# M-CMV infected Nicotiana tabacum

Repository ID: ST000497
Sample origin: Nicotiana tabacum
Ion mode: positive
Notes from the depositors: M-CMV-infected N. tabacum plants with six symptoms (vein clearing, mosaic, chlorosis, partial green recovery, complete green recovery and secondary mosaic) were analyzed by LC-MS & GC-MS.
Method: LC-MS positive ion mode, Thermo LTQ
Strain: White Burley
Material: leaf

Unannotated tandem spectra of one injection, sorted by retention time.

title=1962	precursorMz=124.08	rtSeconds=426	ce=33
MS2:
- (67.84 78)
- (106.16 50)
- (106.98 999)
- (123.92 613)

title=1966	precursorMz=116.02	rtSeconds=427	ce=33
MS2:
- (83.87 999)
- (86.93 34)
- (88.02 38)
- (96.89 71)
- (97.87 24)
- (98.79 28)
- (115.95 725)

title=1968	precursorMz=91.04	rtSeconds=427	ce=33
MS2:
- (89.96 999)
- (90.88 220)

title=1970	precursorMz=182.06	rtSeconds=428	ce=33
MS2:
- (132.89 444)
- (133.95 999)
- (134.99 396)
- (135.94 54)
- (161.97 40)
- (163.12 67)
- (163.91 215)
- (165.06 33)

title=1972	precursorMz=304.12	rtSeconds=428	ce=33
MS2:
- (199.09 176)
- (286.12 123)
- (286.90 999)

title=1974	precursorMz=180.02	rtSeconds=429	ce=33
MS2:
- (122.98 50)
- (132.20 209)
- (133.06 926)
- (134.10 944)
- (135.03 318)
- (136.07 25)
- (144.87 21)
- (146.98 49)
- (148.01 23)
- (151.07 97)
- (152.04 68)
- (160.99 202)
- (161.92 265)
- (163.04 999)
- (180.17 45)

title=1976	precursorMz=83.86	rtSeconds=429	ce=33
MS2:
- (83.19 58)
- (83.80 999)

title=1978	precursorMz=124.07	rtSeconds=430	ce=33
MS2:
- (67.87 91)
- (106.93 999)
- (123.93 641)

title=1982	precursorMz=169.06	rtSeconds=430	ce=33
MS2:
- (85.01 20)
- (121.92 48)
- (123.09 58)
- (124.96 26)
- (140.11 99)
- (140.97 999)
- (149.97 177)
- (151.01 476)
- (152.05 203)

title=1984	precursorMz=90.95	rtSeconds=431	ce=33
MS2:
- (61.99 50)
- (91.01 999)

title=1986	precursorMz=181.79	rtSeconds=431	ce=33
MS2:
- (132.94 469)
- (133.94 999)
- (134.99 376)
- (135.99 52)
- (162.01 31)
- (163.04 57)
- (163.92 154)

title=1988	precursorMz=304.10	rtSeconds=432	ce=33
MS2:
- (199.12 180)
- (285.44 41)
- (286.30 134)
- (286.93 999)

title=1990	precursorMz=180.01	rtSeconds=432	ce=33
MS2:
- (122.99 48)
- (131.98 135)
- (133.03 793)
- (134.00 681)
- (135.07 248)
- (136.08 25)
- (136.95 21)
- (146.82 64)
- (147.97 34)
- (151.01 116)
- (152.05 58)
- (159.96 26)
- (161.02 188)
- (162.15 403)
- (163.01 999)
- (180.05 44)

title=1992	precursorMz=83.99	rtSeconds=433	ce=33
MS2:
- (83.83 999)

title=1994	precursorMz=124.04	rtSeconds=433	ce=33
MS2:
- (67.89 94)
- (106.25 67)
- (106.87 999)
- (123.99 694)

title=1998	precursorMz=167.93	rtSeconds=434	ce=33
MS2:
- (60.84 20)
- (83.95 96)
- (84.92 61)
- (104.96 21)
- (107.02 36)
- (118.95 21)
- (121.02 375)
- (121.94 224)
- (123.07 87)
- (124.15 38)
- (125.10 47)
- (131.17 52)
- (132.11 36)
- (134.93 23)
- (136.07 33)
- (138.89 246)
- (140.01 323)
- (148.92 478)
- (149.95 999)
- (151.00 918)
- (168.06 71)

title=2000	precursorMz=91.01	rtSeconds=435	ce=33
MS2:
- (57.90 1)
- (72.00 17)
- (72.94 45)
- (73.97 11)
- (74.88 2)
- (90.84 999)

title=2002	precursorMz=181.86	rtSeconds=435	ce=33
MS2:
- (132.95 513)
- (133.92 999)
- (134.99 421)
- (135.99 51)
- (161.96 27)
- (163.01 77)
- (163.91 205)
- (165.00 23)

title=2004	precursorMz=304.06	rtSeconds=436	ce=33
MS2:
- (199.11 233)
- (286.08 82)
- (286.80 999)

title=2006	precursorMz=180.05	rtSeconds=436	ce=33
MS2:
- (122.90 30)
- (131.96 80)
- (133.01 750)
- (134.00 941)
- (135.06 289)
- (136.18 33)
- (144.87 22)
- (146.78 29)
- (147.91 26)
- (150.98 67)
- (151.95 50)
- (160.97 144)
- (161.97 244)
- (163.05 999)
- (180.01 34)

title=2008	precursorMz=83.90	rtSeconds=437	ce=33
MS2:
- (82.99 25)
- (83.80 999)

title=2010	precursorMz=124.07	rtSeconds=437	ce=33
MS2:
- (67.80 77)
- (106.91 999)
- (124.01 607)

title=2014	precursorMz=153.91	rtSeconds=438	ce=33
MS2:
- (107.14 38)
- (125.01 53)
- (125.99 34)
- (134.79 157)
- (135.74 999)
- (136.85 42)
- (154.11 36)

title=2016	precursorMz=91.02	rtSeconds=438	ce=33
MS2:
- (72.83 71)
- (73.93 27)
- (90.87 999)

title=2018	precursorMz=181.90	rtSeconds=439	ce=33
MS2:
- (132.88 501)
- (133.97 999)
- (134.96 383)
- (135.94 55)
- (160.94 22)
- (161.92 37)
- (162.94 59)
- (163.91 292)
- (164.95 26)

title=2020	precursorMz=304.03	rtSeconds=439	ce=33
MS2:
- (111.10 23)
- (199.04 241)
- (286.16 248)
- (286.96 999)

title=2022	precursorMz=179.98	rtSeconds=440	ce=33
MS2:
- (122.93 55)
- (132.17 157)
- (133.06 707)
- (134.09 784)
- (135.06 322)
- (136.23 26)
- (137.14 22)
- (144.74 43)
- (146.98 45)
- (147.99 28)
- (150.97 110)
- (152.02 62)
- (160.96 212)
- (162.09 407)
- (163.05 999)
- (180.00 42)

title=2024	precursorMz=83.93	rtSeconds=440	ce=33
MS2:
- (83.85 999)

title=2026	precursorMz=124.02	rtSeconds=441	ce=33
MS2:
- (67.88 87)
- (106.91 999)
- (123.97 621)

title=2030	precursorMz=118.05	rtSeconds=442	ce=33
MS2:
- (71.92 33)
- (73.94 13)
- (74.83 15)
- (83.91 8)
- (84.99 27)
- (89.09 6)
- (89.96 7)
- (98.83 24)
- (99.86 42)
- (100.91 18)
- (117.87 999)

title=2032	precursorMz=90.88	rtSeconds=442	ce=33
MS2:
- (72.89 33)
- (90.99 999)

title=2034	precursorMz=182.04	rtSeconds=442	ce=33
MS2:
- (132.99 461)
- (134.07 999)
- (134.99 362)
- (135.95 58)
- (161.86 32)
- (163.17 88)
- (163.87 320)
- (164.95 43)

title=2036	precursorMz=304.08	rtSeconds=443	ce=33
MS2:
- (110.95 22)
- (199.18 162)
- (285.30 32)
- (286.78 999)

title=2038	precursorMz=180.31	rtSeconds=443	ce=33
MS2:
- (132.15 35)
- (133.01 720)
- (133.92 999)
- (135.03 224)
- (160.91 41)
- (161.92 109)
- (162.91 469)
- (180.15 24)

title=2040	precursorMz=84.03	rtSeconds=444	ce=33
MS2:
- (83.93 999)

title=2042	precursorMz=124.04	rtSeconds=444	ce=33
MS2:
- (67.94 77)
- (105.91 35)
- (106.85 999)
- (123.88 595)

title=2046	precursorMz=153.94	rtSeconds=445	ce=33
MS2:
- (106.92 40)
- (125.00 53)
- (125.94 32)
- (134.99 191)
- (135.81 999)
- (137.03 43)
- (153.92 39)

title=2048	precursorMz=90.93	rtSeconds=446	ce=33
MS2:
- (73.04 61)
- (90.90 999)

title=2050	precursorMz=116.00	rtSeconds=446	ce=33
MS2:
- (83.91 999)
- (86.98 36)
- (87.96 30)
- (96.82 78)
- (97.95 25)
- (116.01 694)

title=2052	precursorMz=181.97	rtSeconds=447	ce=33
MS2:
- (132.88 460)
- (133.97 999)
- (135.00 375)
- (136.00 61)
- (161.95 34)
- (163.11 89)
- (163.88 278)
- (165.08 34)

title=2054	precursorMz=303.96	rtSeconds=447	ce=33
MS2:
- (199.10 176)
- (285.27 30)
- (286.82 999)

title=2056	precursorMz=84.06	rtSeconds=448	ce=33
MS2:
- (83.90 999)

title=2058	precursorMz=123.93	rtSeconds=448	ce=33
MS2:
- (67.95 96)
- (105.97 46)
- (106.88 999)
- (123.79 699)

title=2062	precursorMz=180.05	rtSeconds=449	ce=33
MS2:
- (123.05 33)
- (132.00 82)
- (133.01 785)
- (133.97 999)
- (135.03 302)
- (136.13 40)
- (146.75 37)
- (148.01 31)
- (150.96 69)
- (151.96 44)
- (160.95 154)
- (162.04 321)
- (163.03 937)
- (179.99 58)

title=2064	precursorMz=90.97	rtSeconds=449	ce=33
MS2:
- (62.07 30)
- (72.92 39)
- (90.93 999)

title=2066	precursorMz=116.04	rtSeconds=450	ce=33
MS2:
- (55.83 24)
- (83.85 999)
- (86.95 40)
- (87.83 39)
- (96.85 82)
- (97.98 20)
- (98.99 28)
- (116.01 711)
